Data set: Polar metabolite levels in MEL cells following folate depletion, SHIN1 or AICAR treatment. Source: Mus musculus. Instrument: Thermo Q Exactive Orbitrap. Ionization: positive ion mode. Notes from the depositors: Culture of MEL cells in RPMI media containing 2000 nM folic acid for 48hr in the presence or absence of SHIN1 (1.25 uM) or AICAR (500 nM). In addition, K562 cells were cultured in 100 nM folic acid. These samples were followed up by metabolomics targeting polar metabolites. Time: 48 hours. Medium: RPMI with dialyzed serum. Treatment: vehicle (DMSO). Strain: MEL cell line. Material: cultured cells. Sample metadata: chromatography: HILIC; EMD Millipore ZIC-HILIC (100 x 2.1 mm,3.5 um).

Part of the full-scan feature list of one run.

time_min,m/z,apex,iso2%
10.86,322.070,3.6e6,4
10.86,339.097,2.1e6,-
10.92,273.037,2.1e6,-
10.96,261.072,2.9e6,1
11.00,246.061,5.0e6,-
11.04,231.011,2.3e7,-
11.04,442.064,2.0e6,-
11.07,226.056,7.4e7,2
11.07,287.064,2.8e6,-
11.09,393.078,3.1e6,3
11.11,737.995,9.7e6,20
11.11,314.108,6.4e6,3
11.15,571.000,4.1e6,14
11.15,584.090,2.1e6,-
11.17,508.004,4.8e7,3
11.17,529.973,1.0e7,15
11.19,136.062,1.2e7,-
11.19,405.010,3.5e6,2
11.26,366.097,8.4e6,4
11.26,291.130,5.8e6,1
11.26,177.051,4.0e6,-
11.26,340.088,2.8e6,-
11.30,203.151,2.6e6,-
11.38,258.110,3.4e6,-
11.42,375.115,1.5e7,3
11.42,427.096,1.1e7,7
11.42,246.985,2.8e6,8
11.43,318.082,2.9e6,2
11.53,242.642,3.1e6,-
11.57,171.113,3.0e6,-
11.72,340.081,1.3e7,4
11.72,290.099,2.4e6,-
11.91,308.081,6.0e6,-
11.91,464.098,2.4e6,-
11.93,307.084,8.1e7,-
11.93,310.087,1.1e7,-
11.95,613.160,5.1e7,9
11.95,619.167,6.5e6,10
11.95,635.143,2.5e6,8
12.11,189.160,3.7e6,-
12.16,506.945,3.6e6,15
12.18,484.976,6.9e6,3
12.20,502.003,5.6e6,3
12.22,210.061,3.6e6,-
12.22,239.139,2.2e6,-
12.26,215.016,8.1e6,2
12.26,322.993,4.4e6,2
12.26,341.004,2.8e6,3
12.45,356.076,3.8e6,4
12.47,483.992,5.2e6,3
12.47,505.961,2.2e6,15
12.80,146.165,3.0e6,-
12.88,306.076,1.6e7,4
13.16,523.999,3.5e6,3
13.43,137.104,5.0e6,-
13.46,155.127,1.2e7,-
13.46,246.181,4.0e6,-
13.85,146.165,5.9e6,-
13.93,175.119,1.8e8,-
13.95,185.128,3.8e7,-
13.95,130.098,3.8e6,-
13.95,118.086,3.3e6,-
13.95,176.117,2.7e6,-
13.95,127.098,2.6e6,-
14.15,118.086,3.2e6,-
14.62,158.166,3.4e6,-
14.72,158.165,3.6e6,-
15.77,146.165,5.4e6,-
15.84,118.086,3.0e6,-
17.47,135.077,3.2e6,-
17.47,118.086,2.8e6,-
17.62,234.077,2.1e6,-
17.85,446.847,1.8e7,-
17.85,296.918,8.0e6,3
17.85,526.884,3.6e6,-
17.85,548.866,3.6e6,-
17.85,380.900,3.5e6,-
17.88,128.954,2.9e8,1
17.88,234.918,1.0e8,-
17.88,168.946,4.0e7,-
17.88,552.812,8.5e6,4
17.88,208.939,7.8e6,-
17.88,592.830,4.4e6,-
17.88,636.794,3.5e6,-
17.88,314.903,3.5e6,3
17.88,614.811,3.4e6,-
17.88,658.775,3.2e6,-
17.88,592.804,3.1e6,13
17.88,530.830,4.5e6,-
17.90,274.910,7.4e7,-
17.90,340.882,3.8e7,2
17.90,380.875,2.4e7,-
17.90,318.900,1.7e7,-
17.90,402.883,1.2e7,-
17.90,424.865,1.1e7,3
17.90,486.839,9.5e6,5
17.90,486.865,6.6e6,3
17.90,252.929,5.7e6,2
17.90,508.848,5.6e6,-
17.90,570.848,5.4e6,-
17.90,654.830,3.9e6,5
17.90,632.848,3.7e6,-
17.90,358.893,3.5e6,-
17.90,676.812,3.4e6,-
17.90,698.793,2.7e6,-
17.90,716.830,2.6e6,-
17.90,738.813,2.3e6,-
17.91,464.883,4.8e6,5
18.00,235.921,2.1e6,-
18.00,128.960,2.1e6,-
18.00,128.959,2.1e6,-
18.10,462.821,2.8e6,-
18.11,356.856,6.3e6,7
18.11,396.849,4.5e6,-
18.16,250.892,1.7e7,7
18.16,290.884,1.2e7,-
18.16,334.874,3.2e6,-
18.19,184.920,7.8e6,-
18.21,144.928,5.6e7,8
18.21,176.876,3.0e6,-
18.21,372.830,2.8e6,13
18.21,306.858,5.0e6,13
18.23,78.956,4.0e6,-
18.24,266.866,8.3e6,1
18.28,200.894,4.5e6,15
18.28,322.832,2.5e6,20
18.33,160.902,3.2e7,14
18.33,282.840,5.2e6,20
18.35,216.868,2.9e6,21
18.40,176.876,1.8e7,22
18.40,94.930,6.1e6,-
18.40,298.814,2.9e6,-
18.45,250.051,4.2e6,-
19.52,188.176,2.3e7,-
19.60,189.179,2.2e6,-
